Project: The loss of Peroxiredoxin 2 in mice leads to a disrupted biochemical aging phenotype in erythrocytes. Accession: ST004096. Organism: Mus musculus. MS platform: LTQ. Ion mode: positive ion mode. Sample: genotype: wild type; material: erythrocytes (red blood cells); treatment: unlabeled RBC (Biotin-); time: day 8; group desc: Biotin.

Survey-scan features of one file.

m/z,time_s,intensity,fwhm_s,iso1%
254.0,251,1.1e5,2,-
211.2,252,1.7e5,3,-
278.2,254,1.1e7,1,21
591.0,254,1.2e5,1,30
666.2,256,2.4e5,2,42
394.4,258,1.3e5,8,-
302.2,259,1.1e5,2,29
314.3,261,1.5e5,2,22
226.0,275,1.2e6,2,-
227.0,275,3.2e5,2,23
209.1,275,1.9e5,2,-
268.0,275,1.1e5,2,-
231.1,275,1.1e5,2,-
225.4,275,1.5e5,2,-
514.1,276,8.1e5,2,27
389.1,276,1.1e5,2,-
390.0,276,1.0e5,2,-
316.2,276,6.2e5,2,18
394.5,276,1.3e5,5,-
331.0,278,5.8e5,2,-
332.0,278,2.9e5,2,-
314.1,278,2.4e5,2,-
330.1,278,1.9e5,2,-
315.1,278,1.3e5,2,-
333.0,278,1.2e5,2,18
269.2,278,1.1e5,2,29
268.2,278,1.7e5,2,-
336.2,278,1.2e5,2,-
615.2,280,4.3e5,2,40
223.0,281,3.1e5,2,20
576.6,283,1.3e5,2,-
585.4,284,1.0e5,2,-
594.2,284,1.5e5,2,-
595.1,284,1.1e5,2,55
394.5,284,9.6e4,4,-
603.1,285,2.1e5,2,-
749.2,285,9.6e4,3,-
611.9,285,2.1e5,2,-
617.2,285,1.1e5,2,-
620.6,286,2.1e5,2,65
